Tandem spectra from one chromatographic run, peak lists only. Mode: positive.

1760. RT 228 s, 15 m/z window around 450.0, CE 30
STRONG [15-100%]: 98.060; 428.133; 429.137; 445.160; 446.163
WEAK [0-15%]: 58.066; 121.028; 126.055; 149.023; 154.050; 201.054; 267.065; 293.082; 321.076; 339.087; 410.122; 430.137; 447.166

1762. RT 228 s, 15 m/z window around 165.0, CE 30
STRONG [15-100%]: 56.943; 72.938; 84.960; 90.948; 102.970; 104.964; 108.958; 122.974; 132.958; 136.953; 150.951; 150.969; 163.039
WEAK [0-15%]: 102.948; 109.065; 118.943; 119.951; 152.966

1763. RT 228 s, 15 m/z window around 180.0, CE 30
STRONG [15-100%]: 61.011; 72.938; 79.022; 90.948; 125.961; 132.959; 134.956; 150.951; 152.966; 168.961
WEAK [0-15%]: 51.941; 102.948; 119.951; 136.953; 139.039; 159.013; 163.977; 177.956

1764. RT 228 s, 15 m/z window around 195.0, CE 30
STRONG [15-100%]: 51.941; 55.935; 72.938; 74.097; 81.070; 84.960; 89.060; 90.948; 95.086; 119.049; 132.958; 134.973; 135.044; 150.951; 150.969; 186.935; 192.137; 194.117

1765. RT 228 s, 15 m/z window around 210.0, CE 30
STRONG [15-100%]: 61.011; 72.938; 90.948; 95.050; 134.956; 141.000; 149.096; 150.951; 152.967; 155.085; 158.027; 168.962; 170.109; 178.945; 194.944; 196.957; 202.964; 209.154

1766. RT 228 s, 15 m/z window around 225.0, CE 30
STRONG [15-100%]: 72.938; 84.960; 90.948; 93.070; 95.049; 102.970; 121.029; 141.000; 165.054; 176.963; 192.910; 192.959; 194.974; 208.953; 210.921; 212.984; 224.128; 224.927

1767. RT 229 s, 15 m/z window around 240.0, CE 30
STRONG [15-100%]: 58.066; 81.070; 123.117; 208.883; 226.893
WEAK [0-15%]: 57.071; 72.938; 84.081; 90.948; 121.028; 140.143; 180.888; 197.890; 198.854; 215.901; 218.867; 224.898; 236.878

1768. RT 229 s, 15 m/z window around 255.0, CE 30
STRONG [15-100%]: 51.941; 57.071; 72.938; 84.960; 90.948; 121.028; 134.956; 150.951; 152.966; 178.946; 196.956; 209.892; 218.868; 219.875; 226.894; 236.879; 246.904; 252.243

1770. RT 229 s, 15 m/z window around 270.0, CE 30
STRONG [15-100%]: 51.941; 57.071; 69.071; 72.938; 84.960; 90.948; 121.028; 182.096; 208.883; 212.984; 218.868; 219.875; 224.898; 226.893; 230.995; 236.878; 244.860; 254.888

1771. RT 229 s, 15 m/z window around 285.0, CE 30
STRONG [15-100%]: 121.028; 220.953; 226.893
WEAK [0-15%]: 51.941; 72.938; 122.032; 176.963; 180.888; 208.883; 218.868; 220.884; 236.878; 238.964; 254.888; 263.094; 264.873; 282.883; 283.262

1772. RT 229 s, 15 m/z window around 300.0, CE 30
STRONG [15-100%]: 51.941; 57.071; 72.938; 81.070; 84.960; 90.948; 121.028; 208.883; 218.869; 219.874; 226.894; 236.878; 254.888; 258.865; 268.904; 272.854; 276.874; 289.073

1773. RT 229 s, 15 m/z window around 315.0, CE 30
STRONG [15-100%]: 57.071; 91.055; 93.037; 121.028; 196.956; 208.883; 220.953; 226.893; 238.963; 254.887; 264.873; 282.884
WEAK [0-15%]: 51.941; 72.938; 84.960; 150.951; 178.946; 314.856

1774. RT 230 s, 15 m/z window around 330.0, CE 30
STRONG [15-100%]: 51.941; 93.037; 98.984; 150.951; 178.946; 183.099; 187.075; 196.956; 208.883; 226.893; 282.882; 292.097; 304.096; 306.076; 320.091; 321.098; 325.293; 329.211

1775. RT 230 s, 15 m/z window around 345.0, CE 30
STRONG [15-100%]: 58.066; 81.070; 93.070; 95.086; 97.065; 105.070; 107.086; 109.065; 119.086; 121.065; 123.080; 135.080; 145.101; 163.111; 293.189; 311.200; 329.210; 342.263

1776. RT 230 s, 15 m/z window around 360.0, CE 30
STRONG [15-100%]: 69.071; 70.958; 72.938; 90.948; 105.034; 215.036; 226.894; 233.047; 254.888
WEAK [0-15%]: 55.055; 88.969; 93.037; 216.039; 308.808; 319.062; 325.216; 326.819; 345.042

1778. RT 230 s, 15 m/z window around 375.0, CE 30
STRONG [15-100%]: 369.203; 370.206
WEAK [0-15%]: 51.941; 57.071; 69.070; 72.938; 81.071; 86.097; 89.060; 121.029; 124.969; 208.883; 226.893; 254.888; 336.802; 346.986; 371.207; 372.964

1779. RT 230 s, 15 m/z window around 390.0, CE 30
STRONG [15-100%]: 51.941; 57.071; 72.938; 81.070; 90.948; 95.086; 149.023; 215.036; 226.894; 363.053
WEAK [0-15%]: 55.055; 69.070; 71.086; 91.055; 91.761; 121.065; 124.969; 336.803

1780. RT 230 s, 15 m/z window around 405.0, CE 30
STRONG [15-100%]: 51.941; 55.055; 57.071; 70.066; 72.082; 72.938; 83.086; 84.081; 84.960; 95.086; 121.029; 124.970; 226.893; 336.804; 369.204; 370.206; 390.312; 401.217

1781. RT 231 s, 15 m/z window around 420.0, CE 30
STRONG [15-100%]: 57.071; 71.086; 85.102; 121.029; 149.023
WEAK [0-15%]: 51.941; 58.961; 69.034; 69.070; 95.086; 97.065; 104.963; 123.080; 124.970; 127.148; 150.026; 178.031; 226.894

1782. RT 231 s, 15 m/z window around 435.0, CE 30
STRONG [15-100%]: 56.965; 72.081; 72.938; 84.960; 90.948; 102.971; 107.086; 152.071; 158.974; 176.940; 194.950; 200.985; 401.141; 403.177; 419.152; 421.189; 425.209; 428.133

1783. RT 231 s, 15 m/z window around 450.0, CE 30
STRONG [15-100%]: 154.050; 158.974; 186.968; 383.129; 401.141; 419.152; 421.166; 428.133; 429.137; 445.160; 446.163; 447.146; 448.149
WEAK [0-15%]: 72.938; 98.060; 176.984; 402.145; 410.125

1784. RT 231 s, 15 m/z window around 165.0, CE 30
STRONG [15-100%]: 56.943; 72.938; 84.960; 90.948; 104.964; 108.958; 122.974; 132.958; 136.953; 150.969; 163.039
WEAK [0-15%]: 51.941; 102.948; 102.970; 109.065; 118.943; 119.951; 150.951

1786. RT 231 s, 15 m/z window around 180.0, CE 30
STRONG [15-100%]: 61.011; 72.938; 79.022; 90.948; 125.961; 132.959; 134.956; 149.023; 150.951; 152.966; 168.961
WEAK [0-15%]: 51.941; 102.948; 108.958; 119.951; 136.953; 159.013; 163.977

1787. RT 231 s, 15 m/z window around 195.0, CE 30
STRONG [15-100%]: 51.941; 72.938; 74.097; 81.070; 84.960; 89.060; 90.948; 93.070; 95.086; 107.086; 121.101; 132.958; 135.044; 135.080; 150.951; 150.969; 180.984; 194.117

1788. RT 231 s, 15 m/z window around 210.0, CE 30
STRONG [15-100%]: 51.941; 69.071; 72.938; 90.948; 134.956; 141.000; 150.951; 152.966; 168.961; 170.109; 178.945; 196.957; 202.963; 209.153
WEAK [0-15%]: 57.071; 95.049; 179.000; 186.968

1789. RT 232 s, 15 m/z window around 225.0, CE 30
STRONG [15-100%]: 72.938; 84.960; 90.948; 93.070; 95.050; 97.065; 102.970; 121.065; 141.000; 165.054; 192.910; 192.961; 194.974; 210.921; 212.984; 219.048; 224.128; 224.927

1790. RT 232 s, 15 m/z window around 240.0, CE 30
STRONG [15-100%]: 58.066; 123.117; 208.883; 226.893
WEAK [0-15%]: 57.071; 72.938; 81.070; 84.081; 90.948; 180.888; 197.890; 198.854; 198.898; 215.901; 216.865; 218.867; 224.898; 236.878

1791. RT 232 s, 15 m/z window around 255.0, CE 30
STRONG [15-100%]: 51.941; 57.071; 72.938; 84.960; 90.948; 95.086; 134.956; 150.951; 152.966; 178.946; 196.956; 209.892; 218.868; 219.876; 226.894; 230.994; 236.878; 246.903

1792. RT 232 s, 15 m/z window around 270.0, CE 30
STRONG [15-100%]: 51.941; 57.071; 69.071; 72.938; 90.948; 95.086; 182.096; 208.883; 212.984; 218.868; 219.875; 220.886; 224.898; 226.893; 230.996; 236.878; 244.860; 254.888

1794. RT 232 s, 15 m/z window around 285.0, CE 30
STRONG [15-100%]: 51.941; 57.071; 69.071; 72.938; 91.055; 95.086; 121.028; 180.888; 208.883; 218.868; 220.884; 226.893; 236.878; 254.888; 263.094; 264.872; 282.883; 283.262

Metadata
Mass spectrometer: Thermo Q Exactive Orbitrap
Run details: material: small molecule standard mixes; method: positive ion mode, C18 reversed phase; run type: standard; sample source: standards (STD); chromatography: Reversed phase; Thermo Hypersil GOLD aQ C18 (100 x 2.1mm,1.9um); pulldowngroup: standards
Study: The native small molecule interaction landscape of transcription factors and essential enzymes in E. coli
